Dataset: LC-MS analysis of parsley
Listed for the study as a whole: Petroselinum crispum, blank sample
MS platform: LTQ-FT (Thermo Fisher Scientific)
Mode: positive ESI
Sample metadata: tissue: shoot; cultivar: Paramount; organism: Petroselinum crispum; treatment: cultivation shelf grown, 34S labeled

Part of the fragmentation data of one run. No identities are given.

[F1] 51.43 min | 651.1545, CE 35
271.094 = 100
519.167 = 64
565.252 = 6
433.227 = 5

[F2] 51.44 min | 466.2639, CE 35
294.883 = 100
258.777 = 59
421.145 = 13
240.910 = 10
448.299 = 9
257.909 = 9
136.978 = 9
277.048 = 9
330.067 = 8
269.138 = 8
317.178 = 7
422.222 = 6
447.253 = 5
312.926 = 5
222.918 = 4
431.333 = 3
177.039 = 3

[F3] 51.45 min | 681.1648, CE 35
301.108 = 100
549.165 = 50
286.079 = 11
595.123 = 7
463.177 = 5
258.091 = 4
505.129 = 4

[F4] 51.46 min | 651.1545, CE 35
271.070 = 100
519.154 = 60
565.222 = 5
433.146 = 4
475.235 = 4

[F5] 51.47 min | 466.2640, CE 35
294.888 = 100
258.975 = 41
421.231 = 15
258.101 = 14
448.325 = 11
330.075 = 8
240.998 = 7
277.139 = 7
269.178 = 7
447.234 = 6
137.092 = 6
317.168 = 5
422.213 = 4
303.228 = 3

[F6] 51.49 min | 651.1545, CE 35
271.093 = 100
519.173 = 59
565.206 = 5
433.140 = 5
475.245 = 4

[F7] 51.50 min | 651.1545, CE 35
271.091 = 100
519.176 = 62
520.249 = 13
272.105 = 11
565.150 = 5
433.093 = 5
475.157 = 3

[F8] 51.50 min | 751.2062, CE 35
519.130 = 100
271.100 = 60
433.095 = 8
475.137 = 4
503.304 = 4
665.189 = 3

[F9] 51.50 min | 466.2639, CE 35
295.086 = 100
258.803 = 57
240.940 = 15
421.281 = 15
137.137 = 12
448.336 = 11
257.882 = 10
317.207 = 9
447.296 = 9
330.248 = 8
269.152 = 6
312.985 = 6
422.361 = 5
222.928 = 5
277.055 = 4
287.051 = 3
303.272 = 3

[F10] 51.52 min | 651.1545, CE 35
271.068 = 100
519.144 = 61
565.211 = 5
433.036 = 4

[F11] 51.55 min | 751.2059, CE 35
519.162 = 100
271.107 = 61
433.173 = 7
503.358 = 4
475.282 = 4

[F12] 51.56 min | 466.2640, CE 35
295.094 = 100
258.793 = 70
240.852 = 13
421.230 = 13
448.181 = 11
137.158 = 11
329.951 = 10
447.154 = 7
223.137 = 7
317.114 = 6
277.087 = 6
312.661 = 6
422.335 = 6
269.298 = 5
153.930 = 4
144.874 = 4
210.978 = 4
257.739 = 4
299.294 = 3
251.060 = 3
303.185 = 3
431.330 = 3

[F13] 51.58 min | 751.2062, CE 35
519.198 = 100
271.117 = 59
520.227 = 15
433.143 = 7
272.087 = 6
503.255 = 5
665.204 = 4

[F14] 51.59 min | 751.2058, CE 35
519.170 = 100
271.095 = 64
433.146 = 9
503.241 = 4
665.195 = 4
475.251 = 3

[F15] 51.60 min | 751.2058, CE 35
519.162 = 100
271.084 = 56
520.275 = 11
433.105 = 7
272.099 = 5
503.245 = 4
475.168 = 4

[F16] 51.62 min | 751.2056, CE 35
519.172 = 100
271.081 = 65
433.159 = 8
503.198 = 4
475.161 = 4

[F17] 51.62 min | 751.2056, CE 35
519.176 = 100
271.093 = 60
520.191 = 20
272.173 = 10
433.127 = 8
503.259 = 5
665.148 = 3
475.195 = 3

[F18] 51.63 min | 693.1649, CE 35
271.083 = 100
519.251 = 36
607.144 = 15
675.374 = 5
475.266 = 4
445.229 = 4

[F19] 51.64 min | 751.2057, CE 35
519.158 = 100
271.074 = 62
433.139 = 8
475.222 = 4
503.311 = 4
665.270 = 3

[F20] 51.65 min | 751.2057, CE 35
519.180 = 100
271.071 = 61
520.164 = 22
272.163 = 9
433.154 = 7
503.256 = 4

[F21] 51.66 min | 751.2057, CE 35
519.163 = 100
271.073 = 63
433.188 = 7
503.290 = 4
475.207 = 3

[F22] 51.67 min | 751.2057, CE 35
519.168 = 100
271.112 = 56
520.146 = 15
433.156 = 7
272.193 = 6
503.197 = 5
475.201 = 3

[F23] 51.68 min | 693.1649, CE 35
271.078 = 100
519.138 = 35
607.114 = 13
675.273 = 5
433.134 = 3

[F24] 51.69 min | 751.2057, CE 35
519.136 = 100
271.090 = 71
433.105 = 9
503.241 = 5
475.209 = 4

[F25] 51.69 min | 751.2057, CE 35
519.204 = 100
271.105 = 58
520.170 = 16
433.176 = 7
272.108 = 6
503.269 = 5
475.175 = 4

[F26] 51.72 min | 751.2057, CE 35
519.184 = 100
271.086 = 59
520.173 = 17
272.137 = 8
433.138 = 7
503.187 = 5
475.156 = 3

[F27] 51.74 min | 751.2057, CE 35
519.183 = 100
271.141 = 64
433.126 = 7
503.295 = 4
475.205 = 4

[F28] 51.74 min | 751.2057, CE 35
519.169 = 100
271.055 = 59
520.236 = 19
433.115 = 8
272.115 = 8
503.243 = 5
665.199 = 3

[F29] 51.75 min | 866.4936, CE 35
847.938 = 100
821.024 = 80
786.303 = 40
831.391 = 31
806.222 = 29
572.735 = 27
685.794 = 27
761.318 = 22
839.782 = 21
781.528 = 20
787.798 = 19
463.145 = 18
830.723 = 18
634.505 = 17
823.013 = 15
807.805 = 12
618.394 = 10

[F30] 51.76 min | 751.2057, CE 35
519.171 = 100
271.091 = 65
433.251 = 7
503.311 = 4
475.172 = 3

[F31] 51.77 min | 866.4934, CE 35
736.419 = 100
838.134 = 84
812.548 = 82
822.653 = 76
848.000 = 71
704.810 = 60
849.167 = 54
567.133 = 51
823.816 = 49
599.875 = 40
598.622 = 36
768.119 = 30
806.220 = 24
792.548 = 17

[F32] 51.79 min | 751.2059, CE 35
519.166 = 100
271.076 = 66
433.103 = 6
503.316 = 5
665.156 = 4
475.272 = 3

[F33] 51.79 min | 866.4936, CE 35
329.087 = 100
796.034 = 65
801.552 = 45
849.690 = 37
848.812 = 35
822.815 = 25
479.477 = 15
706.404 = 15
653.697 = 12

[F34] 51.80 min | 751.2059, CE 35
519.203 = 100
271.112 = 58
520.206 = 23
272.186 = 10
433.103 = 7
503.234 = 5
475.143 = 3

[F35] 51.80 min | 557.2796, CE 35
392.327 = 100
245.088 = 72
539.575 = 58
313.067 = 44
513.618 = 24
410.151 = 21
475.251 = 19
521.331 = 14
538.467 = 12
388.317 = 11
483.197 = 10
434.311 = 9
519.152 = 8
478.337 = 8
499.883 = 7
511.708 = 7
326.895 = 7
357.191 = 6
438.671 = 6
371.008 = 6
253.110 = 5
346.232 = 5

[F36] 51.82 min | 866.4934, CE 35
781.198 = 100
794.304 = 97
821.735 = 64
453.057 = 63
489.122 = 55
703.630 = 42
834.351 = 36
454.115 = 35
283.145 = 31
824.663 = 25
830.803 = 13

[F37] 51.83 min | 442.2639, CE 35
294.949 = 100
292.973 = 42
258.939 = 33
262.891 = 16
292.326 = 12
423.326 = 7
162.883 = 6
262.243 = 6
258.197 = 5
240.972 = 4
132.979 = 4
144.895 = 4
277.077 = 4

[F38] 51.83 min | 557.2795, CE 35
313.299 = 100
392.264 = 93
410.416 = 80
539.212 = 35
245.227 = 26
538.426 = 24
513.423 = 21
461.059 = 19
526.048 = 18
471.179 = 15
527.466 = 14
443.441 = 12
323.259 = 12
511.379 = 11
512.430 = 10
339.403 = 9
312.689 = 8
503.594 = 8
420.220 = 8
434.681 = 8
450.308 = 8
394.190 = 7

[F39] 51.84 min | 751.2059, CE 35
519.178 = 100
271.087 = 71
433.149 = 7
503.253 = 6
665.160 = 3

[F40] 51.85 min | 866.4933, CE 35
821.494 = 100
822.505 = 76
793.502 = 69
616.335 = 69
692.312 = 69
830.157 = 65
847.940 = 61
848.635 = 59
527.191 = 57
585.708 = 55
657.445 = 45
295.170 = 38
834.451 = 38
736.546 = 33
719.448 = 31
703.350 = 30
447.474 = 27
454.344 = 18
480.849 = 18
693.546 = 18
571.812 = 17
590.054 = 17

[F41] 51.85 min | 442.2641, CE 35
294.985 = 100
292.935 = 50
258.804 = 30
262.962 = 21
423.494 = 7
292.166 = 7
262.300 = 7
132.934 = 6
241.037 = 6
162.916 = 6
258.138 = 5
145.019 = 4
277.146 = 4
309.977 = 3

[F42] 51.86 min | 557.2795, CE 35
539.471 = 100
410.269 = 93
313.221 = 89
392.180 = 75
513.314 = 60
217.095 = 50
494.386 = 45
245.020 = 35
538.600 = 30
412.245 = 25
315.238 = 24
511.008 = 23
240.983 = 21
395.379 = 21
525.856 = 20
388.109 = 15
547.749 = 15
210.153 = 14
435.255 = 13
529.553 = 12
483.569 = 12
521.616 = 12

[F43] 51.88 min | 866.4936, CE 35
605.098 = 100
703.963 = 90
599.402 = 70
848.624 = 69
804.290 = 66
669.620 = 65
434.238 = 55
821.849 = 50
603.180 = 48
574.294 = 44
604.384 = 41
711.305 = 40
477.351 = 36
582.590 = 35
794.482 = 31
655.297 = 31
451.941 = 27
686.410 = 26
673.971 = 22
583.327 = 21
491.080 = 18
557.622 = 18

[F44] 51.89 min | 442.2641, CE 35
294.993 = 100
292.803 = 63
423.982 = 47
424.862 = 44
258.733 = 36
262.816 = 27
162.970 = 7
240.982 = 6
145.044 = 5
132.954 = 5
310.076 = 3

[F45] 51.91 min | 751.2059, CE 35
519.271 = 100
271.081 = 78
503.301 = 8
433.181 = 7

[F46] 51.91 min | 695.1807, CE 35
315.135 = 100
563.175 = 43
609.194 = 7
299.139 = 6
477.211 = 6
519.157 = 3

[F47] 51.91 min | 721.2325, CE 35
271.053 = 100
433.132 = 52
559.304 = 12
272.095 = 11
434.161 = 6

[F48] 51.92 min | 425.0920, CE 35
407.006 = 100
389.093 = 37
230.941 = 28
302.963 = 15
249.066 = 14
406.134 = 11
388.473 = 7
371.034 = 4
260.957 = 3

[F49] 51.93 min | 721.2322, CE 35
271.090 = 100
433.124 = 43
559.343 = 10

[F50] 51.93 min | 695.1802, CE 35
315.118 = 100
563.271 = 39
609.219 = 7
299.095 = 7
477.219 = 5
519.196 = 4

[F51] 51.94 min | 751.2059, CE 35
519.152 = 100
271.052 = 84
503.365 = 7
433.175 = 5

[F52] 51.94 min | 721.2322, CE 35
271.073 = 100
433.132 = 53
272.117 = 19
559.287 = 13
434.192 = 11
560.365 = 6

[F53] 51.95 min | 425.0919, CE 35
407.069 = 100
389.082 = 38
406.308 = 30
230.985 = 30
248.874 = 26
302.968 = 18
388.478 = 10
260.781 = 8
126.977 = 6
320.709 = 5
371.101 = 5
273.066 = 4

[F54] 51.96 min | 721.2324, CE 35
271.066 = 100
433.130 = 45
559.292 = 14
272.142 = 13
434.186 = 9
560.341 = 4

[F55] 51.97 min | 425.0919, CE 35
407.068 = 100
388.964 = 43
406.347 = 29
231.003 = 23
302.898 = 18
249.009 = 16
248.268 = 6
320.959 = 4
370.949 = 4
127.023 = 4
285.142 = 3

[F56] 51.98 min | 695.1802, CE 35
315.132 = 100
563.136 = 37
609.105 = 8
299.112 = 7
477.160 = 4
519.140 = 4

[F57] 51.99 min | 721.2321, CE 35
271.073 = 100
433.104 = 44
559.344 = 8

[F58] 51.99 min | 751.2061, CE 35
519.145 = 100
271.079 = 98
503.296 = 10
433.127 = 4

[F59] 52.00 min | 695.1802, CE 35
315.154 = 100
563.152 = 39
316.136 = 22
564.245 = 13
609.172 = 7
299.110 = 6
477.103 = 5
519.224 = 3

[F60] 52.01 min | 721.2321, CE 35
271.036 = 100
433.183 = 46
559.333 = 9

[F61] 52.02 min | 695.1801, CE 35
315.146 = 100
563.193 = 37
316.117 = 17
564.243 = 10
609.163 = 8
299.100 = 6
477.129 = 5
519.194 = 4

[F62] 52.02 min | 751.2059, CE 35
519.149 = 100
271.172 = 94
503.259 = 15
433.125 = 3
313.166 = 3

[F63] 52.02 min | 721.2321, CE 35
271.062 = 100
433.088 = 49
272.119 = 18
434.192 = 11
559.263 = 10
560.268 = 4
